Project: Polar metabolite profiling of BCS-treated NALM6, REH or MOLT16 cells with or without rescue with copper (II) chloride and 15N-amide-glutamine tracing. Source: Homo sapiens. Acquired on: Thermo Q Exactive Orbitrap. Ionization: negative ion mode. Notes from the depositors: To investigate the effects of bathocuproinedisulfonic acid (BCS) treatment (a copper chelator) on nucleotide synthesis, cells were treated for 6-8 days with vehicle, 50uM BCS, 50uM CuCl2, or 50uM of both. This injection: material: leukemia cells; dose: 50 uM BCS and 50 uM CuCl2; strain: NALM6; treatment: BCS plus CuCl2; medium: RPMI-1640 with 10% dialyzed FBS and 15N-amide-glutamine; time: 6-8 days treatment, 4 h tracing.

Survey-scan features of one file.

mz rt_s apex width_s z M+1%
191.010 619 3.3e5 7 - -
72.993 619 3.3e5 7 - -
116.037 619 3.0e5 10 - -
183.008 619 2.4e5 9 - -
355.052 619 2.4e5 3 - -
115.042 619 2.0e5 9 - -
114.021 619 2.0e5 9 - -
83.025 619 1.9e5 7 - -
387.068 619 1.7e5 18 - -
115.078 619 1.4e5 9 - -
390.037 623 2.2e6 3 - -
119.037 623 1.6e6 10 - -
143.000 623 1.3e6 12 - -
218.031 623 1.2e6 9 - -
129.016 623 1.0e6 6 - -
73.030 623 8.7e5 10 - -
110.026 623 8.4e5 9 - -
425.004 623 8.3e5 6 - -
129.026 623 8.2e5 6 - -
399.042 623 7.9e5 3 - -
441.050 623 7.1e5 3 - -
423.040 623 6.9e5 3 - -
103.004 623 6.6e5 9 - -
76.970 623 6.5e5 7 - -
443.014 623 6.3e5 3 1 25
129.060 623 5.9e5 7 - -
146.985 623 5.9e5 6 - -
128.983 623 5.6e5 6 - -
95.980 623 5.0e5 7 - -
128.001 623 4.7e5 10 - -
361.018 623 4.1e5 3 - -
174.014 623 4.0e5 12 - -
599.021 623 3.7e5 6 1 32
140.985 623 2.9e5 10 - -
337.042 623 2.8e5 7 - -
520.992 623 2.7e5 6 - -
278.947 623 2.4e5 4 - -
279.940 623 2.2e5 4 - -
109.042 623 2.2e5 9 - -
355.052 623 2.0e5 3 - -
428.017 623 2.0e5 4 - -
275.041 623 1.9e5 4 - -
365.037 623 1.8e5 4 - -
129.058 623 1.8e5 15 - -
96.009 623 1.7e5 7 - -
131.027 623 1.7e5 9 - -
294.994 623 1.6e5 6 - -
398.058 623 1.3e5 6 - -
502.981 624 2.7e5 6 1 35
207.052 625 4.6e5 9 - -
244.059 625 1.2e5 6 - -
386.066 628 6.7e5 16 - -
393.049 628 5.8e5 7 1 24
380.052 628 3.1e5 9 - -
281.028 628 2.3e5 4 1 6
439.035 628 1.7e5 9 - -
426.070 628 1.6e5 9 - -
251.018 628 1.4e5 4 - -
376.042 628 1.2e5 7 - -
382.052 628 1.2e5 9 - -
174.018 629 4.3e5 6 - -
283.265 629 2.3e5 7 - -
226.019 629 1.5e5 7 - -
222.042 629 1.5e5 3 - -
375.038 630 7.8e5 7 - -
422.027 631 2.0e6 7 - -
245.972 631 1.9e6 7 1 9
426.955 631 1.6e6 4 1 14
440.998 631 7.1e5 4 1 16
217.017 631 5.4e5 9 - -
152.982 631 5.1e5 19 - -
189.022 631 5.1e5 6 - -
184.026 631 4.4e5 9 - -
379.033 631 4.1e5 4 - -
140.037 631 2.9e5 9 - -
233.012 631 2.6e5 5 - -
602.988 631 2.4e5 8 1 27
183.972 631 2.4e5 6 - -
518.976 631 2.3e5 4 1 11
182.060 631 2.1e5 10 - -
438.983 631 1.9e5 5 - -
615.015 631 1.5e5 10 1 13
400.046 631 1.4e5 6 - -
455.085 631 1.4e5 4 - -
417.053 632 7.2e5 9 - -
382.966 632 1.5e5 5 - -
320.062 632 1.8e6 3 1 9
381.049 632 1.5e6 7 - -
503.055 632 1.4e6 3 1 23
169.993 632 1.4e6 9 - -
382.063 632 1.3e6 3 1 28
85.030 632 1.3e6 7 - -
229.987 632 1.3e6 4 - -
351.057 632 1.2e6 3 - -
152.990 632 1.2e6 6 - -
363.068 632 1.0e6 4 1 17
276.987 632 1.0e6 4 - -
338.073 632 1.0e6 4 - -
276.073 632 9.8e5 3 - -
135.058 632 9.7e5 6 - -
83.014 632 9.2e5 9 - -
294.083 632 8.5e5 4 - -
274.001 632 8.4e5 4 - -
124.000 632 8.0e5 10 - -
319.078 632 7.8e5 4 - -
364.052 632 7.7e5 4 - -
113.026 632 7.6e5 6 - -
363.038 632 7.6e5 6 1 17
601.071 632 6.8e5 9 - -
437.019 632 6.8e5 6 1 18
228.997 632 6.7e5 4 - -
277.057 632 6.5e5 7 1 12
181.993 632 6.0e5 6 - -
138.003 632 5.7e5 6 - -
190.037 632 5.6e5 6 - -
260.993 632 5.6e5 4 - -
89.025 632 5.6e5 6 - -
362.994 632 5.2e5 4 - -
275.013 632 5.1e5 3 - -
155.994 632 4.4e5 9 - -
365.053 632 4.2e5 6 - -
421.024 632 4.2e5 7 - -
275.980 632 3.9e5 4 - -
426.938 632 3.9e5 3 - -
132.032 632 3.9e5 7 - -
339.057 632 3.9e5 3 - -
292.068 632 3.8e5 4 - -
331.072 632 3.8e5 7 - -
172.027 632 3.7e5 7 - -
291.084 632 3.6e5 4 - -
305.052 632 3.6e5 7 - -
323.062 632 3.5e5 4 1 18
245.078 632 3.5e5 5 - -
349.042 632 3.5e5 3 - -
152.037 632 3.4e5 15 - -
230.068 632 3.4e5 4 - -
273.977 632 3.4e5 5 - -
335.043 632 3.3e5 6 1 12
381.079 632 3.2e5 4 - -
362.042 632 3.1e5 6 - -
247.094 632 3.1e5 5 - -
585.076 632 3.1e5 4 - -
374.042 632 3.1e5 9 - -
586.993 632 3.0e5 13 - -
166.016 632 2.9e5 10 - -
274.057 632 2.8e5 4 - -
408.059 632 2.8e5 9 - -
366.068 632 2.8e5 4 - -
275.041 632 2.8e5 4 - -
248.078 632 2.8e5 4 - -
321.046 632 2.8e5 3 - -
583.061 632 2.7e5 7 - -
322.078 632 2.7e5 4 - -
337.089 632 2.7e5 6 - -
122.993 632 2.6e5 6 - -
380.986 632 2.6e5 7 - -
350.976 632 2.6e5 3 - -
435.078 632 2.6e5 7 - -
567.065 632 2.5e5 6 - -
142.016 632 2.4e5 9 - -
229.977 632 2.4e5 4 - -
157.015 632 2.3e5 4 - -
459.001 632 2.3e5 6 - -
301.068 632 2.3e5 4 - -
353.054 632 2.3e5 9 - -
303.975 632 2.3e5 3 - -
228.013 632 2.3e5 3 - -
332.063 632 2.2e5 4 - -
506.059 632 2.1e5 4 - -
321.001 632 2.1e5 4 - -
335.074 632 2.1e5 4 - -
240.052 632 2.0e5 4 - -
390.049 632 2.0e5 6 - -
228.052 632 1.9e5 4 - -
389.034 632 1.8e5 5 - -
539.070 632 1.8e5 4 - -
141.021 632 1.7e5 12 - -
556.098 632 1.7e5 6 - -
345.058 632 1.6e5 6 - -
229.012 632 1.6e5 4 - -
348.058 632 1.5e5 4 - -
234.063 632 1.5e5 6 - -
261.073 632 1.5e5 6 - -
151.053 632 1.5e5 12 - -
169.016 632 1.4e5 9 - -
450.090 632 1.3e5 6 - -
193.008 632 1.2e5 6 - -
295.885 632 1.2e5 2 - -
557.081 632 1.2e5 7 - -
415.037 634 2.3e6 7 1 13
399.042 634 1.2e6 6 - -
453.994 634 1.6e5 9 1 17
257.982 635 2.1e6 3 - -
127.005 635 1.6e6 6 - -
381.049 635 6.0e5 4 - -
154.982 635 1.6e5 22 - -
261.109 635 1.6e5 4 - -
171.140 637 1.5e5 12 - -
199.172 637 1.5e5 12 - -
156.014 640 2.3e5 22 - -
333.060 640 1.7e5 9 1 14
184.026 640 1.2e5 4 - -
165.068 640 1.2e5 9 - -
306.986 641 1.5e6 3 - -
382.063 641 8.2e5 6 1 29
364.991 641 8.2e5 3 - -
363.069 641 6.6e5 3 1 20
320.063 641 6.3e5 3 - -
338.073 641 6.2e5 6 1 12
319.079 641 5.7e5 6 1 13
175.017 641 5.5e5 6 - -
294.083 641 4.9e5 7 1 12
503.056 641 4.8e5 6 - -
135.058 641 4.6e5 7 - -
174.964 641 3.8e5 6 - -
229.987 641 3.5e5 4 - -
304.061 641 3.4e5 4 - -
364.053 641 3.3e5 7 - -
274.001 641 2.8e5 4 - -
146.060 641 2.8e5 6 - -
291.084 641 2.8e5 6 - -
276.073 641 2.7e5 7 - -
217.017 641 2.7e5 6 - -
245.078 641 2.3e5 4 - -
351.057 641 2.2e5 6 - -
292.068 641 2.1e5 7 - -
601.071 641 2.1e5 7 1 27
247.094 641 1.9e5 6 - -
337.090 641 1.7e5 7 - -
331.072 641 1.6e5 6 - -
230.067 641 1.6e5 3 - -
373.040 641 1.6e5 6 - -
512.108 641 1.4e5 6 - -
381.079 641 1.4e5 6 - -
273.073 641 1.4e5 7 - -
275.089 641 1.4e5 6 - -
538.088 641 1.3e5 6 - -
349.041 641 1.3e5 6 - -
322.078 641 1.3e5 7 - -
274.057 641 1.2e5 7 - -
362.085 641 1.2e5 6 - -
353.054 641 1.2e5 7 - -
174.018 643 3.7e5 9 - -
131.000 643 1.5e5 4 - -
367.052 644 2.3e6 6 - -
306.986 644 1.8e6 3 1 11
333.028 644 1.5e6 3 - -
385.063 644 1.3e6 6 - -
426.955 644 1.1e6 3 - -
361.023 644 1.0e6 3 - -
408.047 644 8.3e5 3 - -
392.016 644 8.2e5 3 - -
390.037 644 7.6e5 4 - -
375.038 644 7.0e5 4 1 13
578.960 644 7.0e5 3 - -
376.021 644 6.9e5 3 - -
381.049 644 6.6e5 4 - -
393.049 644 5.1e5 4 - -
363.038 644 4.4e5 4 - -
335.043 644 3.3e5 9 - -
360.026 644 2.5e5 3 - -
305.052 644 2.5e5 6 1 27
380.052 644 1.9e5 4 - -
429.059 644 1.6e5 4 - -
146.024 644 1.6e5 7 - -
347.043 644 1.4e5 6 - -
374.042 644 1.4e5 4 - -
408.060 644 1.2e5 6 - -
392.052 644 1.2e5 6 - -
423.023 648 2.2e6 4 - -
427.054 648 2.1e6 6 - -
392.016 648 2.0e6 4 - -
376.021 648 2.0e6 4 - -
394.031 648 1.8e6 4 - -
348.026 648 1.4e6 4 - -
361.023 648 1.4e6 6 - -
426.955 648 1.4e6 3 1 14
424.042 648 1.2e6 3 - -
245.972 648 1.2e6 4 - -
332.031 648 1.2e6 3 - -
406.032 648 1.1e6 7 - -
305.033 648 6.4e5 5 1 8
379.033 648 5.2e5 9 1 14
422.026 648 5.2e5 3 - -
323.062 648 4.0e5 6 - -
382.965 648 3.4e5 4 - -
228.997 648 3.3e5 6 - -
277.057 648 3.2e5 6 - -
360.026 648 3.1e5 9 - -
381.981 648 3.1e5 5 - -
458.903 648 2.6e5 5 - -
236.989 648 2.3e5 4 - -
435.079 648 1.9e5 8 - -
261.043 648 1.6e5 6 - -
352.982 648 1.3e5 6 - -
481.979 648 1.2e5 8 - -
366.998 648 1.2e5 6 - -
318.015 649 2.2e6 4 - -
306.986 649 2.0e6 4 - -
383.047 649 2.0e6 6 1 13
365.037 649 1.9e6 11 1 18
401.058 649 1.5e6 3 1 12
362.006 649 1.5e6 4 - -
578.960 649 1.4e6 4 1 21
124.000 649 1.4e6 6 - -
274.026 649 1.3e6 4 1 10
350.042 649 1.3e6 4 - -
130.024 649 1.0e6 9 - -
182.010 649 1.0e6 9 1 9
85.030 649 1.0e6 11 - -
408.047 649 9.4e5 4 - -
117.021 649 8.6e5 11 - -
161.047 649 7.9e5 6 - -
71.014 649 7.8e5 4 - -
88.988 649 7.2e5 6 - -
419.069 649 7.2e5 3 - -
317.032 649 7.1e5 6 1 13
159.012 649 6.6e5 5 - -
172.959 649 6.2e5 6 - -
247.027 649 6.1e5 4 - -
255.234 649 5.7e5 5 1 21
192.053 649 5.6e5 14 - -
369.031 649 5.5e5 3 - -
201.005 649 4.6e5 6 - -
315.017 649 4.6e5 5 - -
116.037 649 4.1e5 9 - -
415.037 649 4.0e5 3 - -
321.027 649 3.8e5 5 - -
359.007 649 3.8e5 5 1 16
198.987 649 3.5e5 6 - -
161.010 649 3.5e5 9 - -
168.992 649 3.4e5 11 - -
308.992 649 3.4e5 3 - -
465.089 649 3.3e5 5 1 20
365.053 649 3.2e5 3 1 5
283.265 649 3.2e5 5 1 24
293.176 649 3.0e5 6 1 27
387.042 649 2.8e5 3 - -
305.052 649 2.7e5 8 - -
131.000 649 2.7e5 8 - -
125.026 649 2.7e5 6 - -
410.988 649 2.6e5 3 - -
165.068 649 2.5e5 5 - -
373.022 649 2.5e5 5 - -
365.018 649 2.5e5 5 - -
152.982 649 2.5e5 8 - -
422.039 649 2.5e5 5 - -
286.920 649 2.5e5 4 - -
316.036 649 2.3e5 5 - -
168.014 649 2.2e5 9 - -
293.052 649 2.1e5 3 - -
166.056 649 2.1e5 6 - -
188.983 649 2.1e5 8 - -
289.038 649 2.1e5 3 - -
132.032 649 2.0e5 8 - -
335.976 649 2.0e5 4 - -
295.885 649 2.0e5 5 - -
131.025 649 2.0e5 8 - -
453.089 649 2.0e5 5 - -
277.038 649 2.0e5 5 - -
259.022 649 1.9e5 4 - -
140.037 649 1.9e5 8 - -
141.021 649 1.8e5 7 - -
460.901 649 1.8e5 3 - -
288.997 649 1.8e5 4 - -
206.031 649 1.8e5 9 - -
406.044 649 1.8e5 5 - -
291.017 649 1.8e5 6 - -
236.042 649 1.8e5 3 - -
174.948 649 1.7e5 5 - -
189.022 649 1.7e5 5 - -
385.027 649 1.7e5 3 - -
480.983 649 1.6e5 4 - -
193.036 649 1.6e5 8 - -
246.031 649 1.6e5 4 - -
131.036 649 1.6e5 8 - -
238.979 649 1.6e5 4 - -
355.016 649 1.5e5 4 - -
358.011 649 1.5e5 4 - -
244.060 649 1.5e5 4 - -
233.048 649 1.5e5 7 - -
356.063 649 1.5e5 5 - -
404.028 649 1.5e5 3 - -
229.036 649 1.5e5 4 - -
304.037 649 1.5e5 6 - -
280.977 649 1.5e5 3 - -
129.057 649 1.4e5 8 - -
166.045 649 1.4e5 7 - -
184.026 649 1.4e5 8 - -
276.988 649 1.4e5 15 - -
227.962 649 1.4e5 3 - -
426.023 649 1.4e5 9 - -
297.883 649 1.3e5 5 - -
139.005 649 1.3e5 9 - -
294.994 649 1.3e5 6 - -
421.042 649 1.3e5 4 - -
122.026 649 1.2e5 21 - -
172.027 649 1.2e5 9 - -
260.993 649 1.2e5 3 - -
185.113 649 1.2e5 36 - -
